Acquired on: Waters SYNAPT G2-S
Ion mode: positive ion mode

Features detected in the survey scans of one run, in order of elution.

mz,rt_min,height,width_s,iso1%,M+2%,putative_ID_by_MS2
363.143,5.51,5.1e4,21,21,3,C19H23O7+
159.117,5.51,4.1e4,25,-,-,
345.132,5.51,3.0e3,21,-,-,
377.089,5.59,3.2e3,21,29,-,
371.166,5.65,2.1e4,15,-,-,
589.310,5.65,5.2e3,12,49,-,
295.152,5.65,4.4e3,20,-,-,
407.166,5.65,4.1e3,20,-,-,
286.200,5.73,2.3e4,12,16,-,
303.086,5.73,1.8e4,28,-,-,
276.159,5.73,1.2e4,15,-,-,
308.185,5.73,7.9e3,15,-,-,
125.096,5.73,3.8e3,33,-,-,
247.096,5.73,3.7e3,17,-,-,
267.121,5.79,3.1e4,24,-,-,
207.101,5.79,5.8e3,25,-,-,
611.824,5.79,5.2e3,12,-,-,
249.111,5.79,4.8e3,17,-,-,
421.146,5.84,2.3e5,12,18,-,
245.115,5.84,9.9e4,17,-,-,
205.122,5.84,3.0e4,12,-,-,
437.119,5.84,1.7e4,15,-,-,
117.070,5.84,1.5e4,15,-,-,
163.075,5.84,1.5e4,12,-,-,
443.128,5.84,8.3e3,12,-,-,
369.151,5.84,5.9e3,25,-,-,
160.120,5.84,5.8e3,15,-,-,
147.080,5.84,3.0e3,15,-,-,
469.202,5.92,2.4e4,25,-,-,
333.130,5.92,1.5e4,20,-,-,
301.216,5.92,8.3e3,17,-,-,
293.136,5.92,8.1e3,22,-,-,
137.060,5.92,4.1e3,24,-,-,
298.201,5.92,3.4e3,17,-,-,
235.169,5.92,3.4e3,25,-,-,
223.096,5.92,3.3e3,24,-,-,
467.187,5.92,3.3e3,25,-,-,
330.227,5.98,1.5e5,22,28,-,
288.216,5.98,7.3e4,20,-,-,
165.091,5.98,1.3e4,20,-,-,
463.156,5.98,1.2e4,17,-,-,
151.075,5.98,5.6e3,17,-,-,
372.237,5.98,5.1e3,13,-,-,
229.142,5.98,4.9e3,22,-,-,
247.132,5.98,3.7e3,17,-,-,
253.143,6.06,8.3e4,22,-,-,
314.222,6.06,7.9e4,25,-,-,
229.085,6.06,2.3e4,17,-,-,
275.124,6.06,2.0e4,17,-,-,
501.228,6.06,9.1e3,22,-,-,
151.112,6.06,7.6e3,17,-,-,
453.207,6.06,3.2e3,53,-,-,
310.200,6.12,9.8e5,25,17,-,
159.117,6.12,4.6e5,17,10,-,C12H15+
464.190,6.12,4.3e5,12,25,-,
163.075,6.12,2.6e5,20,9,-,
205.122,6.12,2.4e5,17,-,-,C13H17O2+
245.114,6.12,1.5e5,17,-,-,
145.065,6.12,1.1e5,17,-,-,
565.259,6.12,6.2e4,25,29,-,C27H42NaO11+
107.049,6.12,5.7e4,29,-,-,
563.244,6.12,5.6e4,12,-,-,
329.210,6.12,4.0e4,12,-,-,
177.091,6.12,3.5e4,17,-,-,
131.086,6.12,3.5e4,17,-,-,
119.086,6.12,3.2e4,20,-,-,
486.171,6.12,3.2e4,29,-,-,
251.127,6.12,2.4e4,25,-,-,
147.080,6.12,2.0e4,17,-,-,
129.070,6.12,1.8e4,32,-,-,
271.205,6.12,1.3e4,25,-,-,
273.109,6.12,1.1e4,17,13,-,
203.070,6.12,9.9e3,29,-,-,
507.257,6.12,8.9e3,25,-,-,
419.130,6.12,8.5e3,24,-,-,
307.085,6.12,8.4e3,29,-,-,
455.186,6.12,7.3e3,17,27,-,
332.183,6.12,7.2e3,25,-,-,
253.194,6.12,5.9e3,41,-,-,
187.111,6.12,5.9e3,20,-,-,
299.200,6.12,4.9e3,25,-,-,
317.211,6.12,4.9e3,17,-,-,
379.137,6.12,3.9e3,16,-,-,
269.189,6.12,3.8e3,37,-,-,
175.112,6.12,3.7e3,25,-,-,
249.110,6.12,3.6e3,24,-,-,
157.101,6.12,3.6e3,25,-,-,
300.216,6.20,1.7e5,16,-,-,
457.202,6.20,1.2e5,12,-,-,
223.169,6.20,1.4e4,20,-,-,
274.143,6.20,1.4e4,24,-,-,
455.222,6.20,7.3e3,24,-,-,
135.081,6.20,7.2e3,16,-,-,
479.185,6.20,5.2e3,20,-,-,
297.220,6.20,4.8e3,20,-,-,
381.188,6.20,3.9e3,16,-,-,
187.148,6.20,3.4e3,16,-,-,
259.094,6.26,3.3e6,25,-,-,
191.107,6.26,2.1e6,12,-,-,C12H15O2+
145.101,6.26,6.4e5,17,-,-,
